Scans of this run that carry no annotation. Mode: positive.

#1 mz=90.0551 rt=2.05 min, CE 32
- Low, 0-10%: 71.9295,70.0651
- High, 30-70%: 72.9372
- Top, 70-100%: 72.0809

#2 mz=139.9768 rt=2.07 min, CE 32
- Low, 0-10%: 130.9814
- Mid, 10-30%: 96.0783,114.0890
- Top, 70-100%: 74.0965

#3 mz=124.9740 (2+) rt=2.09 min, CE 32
- Low, 0-10%: 54.5675
- Mid, 10-30%: 108.0442,82.0657,88.9528,97.0081,93.0133,79.0544,69.0339,97.0406,80.0498,97.0645,107.0622,97.0771,88.9319,244.7021,155.3137,90.7775
- High, 30-70%: 97.0285,133.9795,92.9013
- Top, 70-100%: 111.0237,124.9751

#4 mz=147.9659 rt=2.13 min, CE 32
- Mid, 10-30%: 69.9342,53.9396,97.0083,133.9418,139.0179
- High, 30-70%: 121.9511,84.9601,121.0286,102.0919,106.9929,130.0292,111.0230
- Top, 70-100%: 103.9394

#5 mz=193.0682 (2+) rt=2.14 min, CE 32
- Low, 0-10%: 56.9652
- Mid, 10-30%: 56.0498,146.9685,161.0126,88.0220,147.0267,160.9473,165.0356,148.9903,183.0179,284.0827,118.9432
- High, 30-70%: 164.9830,84.9597,165.0083,170.0658,146.9971,174.9916,100.9914,128.9865,178.9577
- Top, 70-100%: 136.0620

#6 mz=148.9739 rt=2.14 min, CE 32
- Low, 0-10%: 102.9693,71.9291,72.9373,63.0019,90.9476,89.9394,74.9525
- Mid, 10-30%: 55.9348,123.9461,139.0185,121.0081,78.9966,97.0073,93.0124,121.0636,65.0388
- High, 30-70%: 106.9922,125.0027
- Top, 70-100%: 121.0276,84.9598,111.0234,105.9349

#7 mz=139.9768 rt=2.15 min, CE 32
- Low, 0-10%: 130.9820
- Mid, 10-30%: 114.0893,96.0779
- Top, 70-100%: 74.0965

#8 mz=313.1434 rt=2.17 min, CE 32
- Low, 0-10%: 258.9931
- Mid, 10-30%: 281.0542,283.0320
- High, 30-70%: 91.0541,149.0238
- Top, 70-100%: 299.0615

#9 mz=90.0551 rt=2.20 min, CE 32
- Low, 0-10%: 71.9294,70.0652
- High, 30-70%: 72.9372
- Top, 70-100%: 72.0809

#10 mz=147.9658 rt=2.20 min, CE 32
- Mid, 10-30%: 121.0287,53.9392,121.9512,125.0030,129.9479,102.0922
- High, 30-70%: 84.9594,130.0286,86.0962,111.0232
- Top, 70-100%: 103.9392

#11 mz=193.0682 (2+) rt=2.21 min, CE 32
- Mid, 10-30%: 147.0287,161.0111,183.0174,170.0650,128.9574,118.9430,165.0369,148.9868,160.9472,129.0208,102.9697
- High, 30-70%: 164.9824,146.9966,100.9912,174.9910,175.0273,128.9858,178.9561,136.0625,146.9677
- Top, 70-100%: 84.9598,165.0078

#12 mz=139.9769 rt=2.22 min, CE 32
- Low, 0-10%: 130.9819
- Mid, 10-30%: 96.0782,114.0893
- Top, 70-100%: 74.0965

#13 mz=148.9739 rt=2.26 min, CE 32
- Low, 0-10%: 71.9290,65.0388,93.0342,90.9472,121.0631
- Mid, 10-30%: 93.0122,55.9346,121.0076,139.0185,123.9457,78.9967,97.0072,72.9372
- High, 30-70%: 84.9599,105.9352,106.9918,125.0025
- Top, 70-100%: 121.0273,111.0233

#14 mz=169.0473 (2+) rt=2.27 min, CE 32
- Mid, 10-30%: 90.9491,88.9686,92.0133,93.9363,141.0415,128.9862,90.0157,99.0206,136.9525,74.9534,81.0696,123.9456,123.0810
- High, 30-70%: 105.9353,108.9593,106.9433,83.0073,186.9378,72.9379
- Top, 70-100%: 104.9634,150.9664,132.9580

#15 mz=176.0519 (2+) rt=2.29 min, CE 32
- Low, 0-10%: 71.9296,59.0496,158.9743,69.0339
- Mid, 10-30%: 55.9346,72.9372,90.9478,130.9796,179.0233,147.9568,143.0013,132.9950,161.0123,56.9650,81.0102,135.9453,118.9573,87.0437,161.9725,130.9554
- High, 30-70%: 99.0204
- Top, 70-100%: 90.0151

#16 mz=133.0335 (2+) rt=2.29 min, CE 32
- Low, 0-10%: 89.9402,122.9739,87.1000,55.9351
- Mid, 10-30%: 102.9475,88.9324,100.9317,86.0963,136.9528
- High, 30-70%: 118.9428,74.9529,88.9684,72.9372,90.9478,86.9529
- Top, 70-100%: 104.9635,56.9425

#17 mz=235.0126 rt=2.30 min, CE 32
- Low, 0-10%: 161.0120,72.9374,206.1249,197.0343,102.0556,218.8646,217.9696
- Mid, 10-30%: 207.0201,84.9597,194.9451,179.0231,115.0064,131.0011,149.0138
- High, 30-70%: 189.0179
- Top, 70-100%: 130.9793,148.9900

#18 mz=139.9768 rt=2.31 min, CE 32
- Mid, 10-30%: 114.0893
- High, 30-70%: 96.0785
- Top, 70-100%: 74.0965

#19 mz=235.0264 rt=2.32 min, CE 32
- Low, 0-10%: 201.8592
- Mid, 10-30%: 207.0235,194.9440,102.0546,179.0238,220.9437,216.9423,179.1058
- High, 30-70%: 84.9597,189.0131
- Top, 70-100%: 130.9790,148.9893

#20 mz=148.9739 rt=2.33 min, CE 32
- Low, 0-10%: 123.9459,65.0392
- Mid, 10-30%: 121.0075,78.9966,139.0182,55.9343,93.0123,97.0071,72.9370,121.0630
- High, 30-70%: 84.9598,106.9922,125.0027
- Top, 70-100%: 121.0284,111.0233,105.9348

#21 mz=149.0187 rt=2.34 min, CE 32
- Low, 0-10%: 139.0179,97.0076,90.9478,117.9344,89.9398,121.0629,65.0389,107.9495,66.0119
- Mid, 10-30%: 125.0030,123.9456,93.0123,72.9369,121.0078,78.9970,71.9291
- High, 30-70%: 121.0282,111.0233,84.9598,106.9920,55.9347
- Top, 70-100%: 105.9349

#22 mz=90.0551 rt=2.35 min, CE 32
- Low, 0-10%: 71.9295,70.0655
- High, 30-70%: 72.9373
- Top, 70-100%: 72.0809

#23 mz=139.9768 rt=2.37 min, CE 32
- Low, 0-10%: 94.0644,130.9818
- Mid, 10-30%: 96.0783,114.0891
- Top, 70-100%: 74.0965

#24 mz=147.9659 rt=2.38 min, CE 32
- Mid, 10-30%: 53.9396,102.0922,125.0027,121.0280,120.0576,130.0863,106.9930
- High, 30-70%: 84.9601,111.0234,130.0293,121.9506
- Top, 70-100%: 103.9397

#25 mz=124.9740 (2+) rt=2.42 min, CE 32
- Low, 0-10%: 78.9972,82.0651,79.0181,133.9795,83.0494,58.0630,97.0643,55.2938,75.2723
- Mid, 10-30%: 124.9740,92.9008,97.0283,93.0128,97.0079,88.9528,79.0540,69.0339,97.0394,108.0439,97.0770,54.0342
- Top, 70-100%: 111.0233

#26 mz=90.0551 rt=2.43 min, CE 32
- Low, 0-10%: 71.9296,70.0654
- High, 30-70%: 72.9372
- Top, 70-100%: 72.0809

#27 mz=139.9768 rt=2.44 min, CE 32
- Mid, 10-30%: 96.0779,114.0889
- Top, 70-100%: 74.0965

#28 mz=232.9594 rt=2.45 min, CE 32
- Mid, 10-30%: 205.0381,84.9598,214.9215,158.9253,184.9125,186.9234,192.9651,96.9202,138.9060
- High, 30-70%: 187.0283
- Top, 70-100%: 218.9435

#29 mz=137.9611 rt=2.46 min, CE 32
- High, 30-70%: 95.0860
- Top, 70-100%: 110.0599,121.0284

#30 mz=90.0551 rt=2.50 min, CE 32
- Low, 0-10%: 71.9295,70.0652
- Mid, 10-30%: 72.9372
- Top, 70-100%: 72.0809

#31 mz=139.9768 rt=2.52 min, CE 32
- Mid, 10-30%: 96.0783,114.0892
- Top, 70-100%: 74.0965

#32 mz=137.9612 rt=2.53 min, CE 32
- High, 30-70%: 95.0855,81.0701,95.0495,91.9402,106.0419
- Top, 70-100%: 110.0601,121.0289

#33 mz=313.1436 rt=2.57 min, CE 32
- Low, 0-10%: 265.0226,297.0465,299.1396
- Mid, 10-30%: 91.0548,281.0510,149.0246,283.0294
- Top, 70-100%: 299.0623

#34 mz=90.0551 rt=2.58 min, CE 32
- Low, 0-10%: 71.9293,70.0653
- Mid, 10-30%: 72.9372
- Top, 70-100%: 72.0809

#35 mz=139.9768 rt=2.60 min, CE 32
- Mid, 10-30%: 114.0891,96.0784
- Top, 70-100%: 74.0965

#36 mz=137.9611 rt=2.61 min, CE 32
- High, 30-70%: 81.0704,95.0495,95.0860,120.0447,91.9410
- Top, 70-100%: 121.0286,110.0594

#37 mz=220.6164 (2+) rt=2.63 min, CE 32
- Mid, 10-30%: 239.0963,174.9928,172.6303,185.9099,132.9580,104.1069,184.8900,80.5527,60.5784,67.5904
- High, 30-70%: 190.9679,84.9592,161.0121,202.9695
- Top, 70-100%: 90.9765

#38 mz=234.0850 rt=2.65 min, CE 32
- Mid, 10-30%: 145.0495,215.9149,219.9459
- Top, 70-100%: 234.0835

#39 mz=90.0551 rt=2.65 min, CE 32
- Low, 0-10%: 71.9294,70.0653
- Mid, 10-30%: 72.9372
- Top, 70-100%: 72.0809

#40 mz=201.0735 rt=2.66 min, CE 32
- Low, 0-10%: 183.9125,173.0494,187.0201,84.9596,144.9980,168.9250,170.9740,182.9034,172.9526,191.0584,155.0369,152.9293,154.9379,158.9864,155.0092,158.9750
- Mid, 10-30%: 159.0141,186.9660
- Top, 70-100%: 201.0737

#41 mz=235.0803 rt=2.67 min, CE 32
- Mid, 10-30%: 204.9843,163.0306,190.9703
- High, 30-70%: 207.0545,220.9807,84.9597
- Top, 70-100%: 175.0485,83.0219,189.0442

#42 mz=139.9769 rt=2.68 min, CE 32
- Mid, 10-30%: 114.0892
- High, 30-70%: 96.0784
- Top, 70-100%: 74.0965

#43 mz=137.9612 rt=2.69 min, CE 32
- High, 30-70%: 81.0699
- Top, 70-100%: 121.0287,110.0602

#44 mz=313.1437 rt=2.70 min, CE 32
- Low, 0-10%: 300.0646,265.0202,297.0431
- Mid, 10-30%: 91.0542,281.0502,283.0327,149.0242
- Top, 70-100%: 299.0621

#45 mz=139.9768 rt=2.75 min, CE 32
- Mid, 10-30%: 96.0783,114.0898
- Top, 70-100%: 74.0964

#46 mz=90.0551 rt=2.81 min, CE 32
- Low, 0-10%: 71.9296,70.0651
- Mid, 10-30%: 72.9371
- Top, 70-100%: 72.0808

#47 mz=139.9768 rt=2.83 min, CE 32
- Mid, 10-30%: 96.0785,114.0890
- Top, 70-100%: 74.0965

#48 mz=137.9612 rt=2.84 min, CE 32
- Mid, 10-30%: 122.9241
- High, 30-70%: 81.0696,110.0593,95.0856,96.0441,121.1014,96.0883
- Top, 70-100%: 121.0289

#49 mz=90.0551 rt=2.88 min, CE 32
- Low, 0-10%: 71.9294
- Mid, 10-30%: 72.9373
- Top, 70-100%: 72.0809

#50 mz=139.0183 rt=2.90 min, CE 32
- High, 30-70%: 74.0969,121.0285,121.1019,91.9415,95.0499,83.0492,96.0782
- Top, 70-100%: 95.0857,93.0700

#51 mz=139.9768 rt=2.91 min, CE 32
- Mid, 10-30%: 96.0783,114.0890
- Top, 70-100%: 74.0965

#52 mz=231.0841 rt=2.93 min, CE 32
- Low, 0-10%: 159.0325,221.0313,217.9543,174.9009,164.8982,141.0222,170.9127,216.9180,199.9426,201.9246,188.9230,162.9894,185.9286,213.9214,173.0119,172.9766
- Mid, 10-30%: 183.9113,185.0108,136.9043,84.9604,203.0230
- Top, 70-100%: 231.0838

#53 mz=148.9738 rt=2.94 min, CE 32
- Low, 0-10%: 97.0080,102.9683,72.9364,71.9290,121.0660
- Mid, 10-30%: 125.0025,121.0078,78.9971,55.9345,139.0185
- High, 30-70%: 106.9923,105.9353,93.0125
- Top, 70-100%: 84.9598,111.0233,121.0268

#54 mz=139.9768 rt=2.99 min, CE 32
- Mid, 10-30%: 96.0782,114.0892
- Top, 70-100%: 74.0965

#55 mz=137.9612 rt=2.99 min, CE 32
- Mid, 10-30%: 120.0454,81.0709
- High, 30-70%: 95.0857
- Top, 70-100%: 110.0607,121.0285

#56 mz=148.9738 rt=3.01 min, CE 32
- Low, 0-10%: 145.1066
- Mid, 10-30%: 93.0126,105.9340,78.9968,139.0180,121.0076,97.0069,102.9686,55.9347
- High, 30-70%: 106.9921,125.0029
- Top, 70-100%: 84.9599,111.0232,121.0284

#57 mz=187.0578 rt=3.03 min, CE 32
- Low, 0-10%: 159.9853,154.9824,144.9982,116.9664,131.9534,144.9609,130.9816,98.9556,146.9767,113.9426,128.9663,126.9505,159.0125
- Mid, 10-30%: 80.9452
- High, 30-70%: 172.9923
- Top, 70-100%: 187.0578

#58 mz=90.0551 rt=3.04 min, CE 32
- Low, 0-10%: 71.9295,70.0654
- Mid, 10-30%: 72.9374
- Top, 70-100%: 72.0809

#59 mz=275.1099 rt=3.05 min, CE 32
- Low, 0-10%: 95.5412,60.3910,192.8176,95.4120,85.8476
- Top, 70-100%: 275.1101

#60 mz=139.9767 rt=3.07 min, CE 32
- Mid, 10-30%: 96.0785,114.0890
- Top, 70-100%: 74.0965

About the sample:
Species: Homo sapiens
Mass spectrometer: Thermo Q Exactive HF-X Orbitrap
Run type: standard
Material: NIST SRM 1950 blood plasma
Sample: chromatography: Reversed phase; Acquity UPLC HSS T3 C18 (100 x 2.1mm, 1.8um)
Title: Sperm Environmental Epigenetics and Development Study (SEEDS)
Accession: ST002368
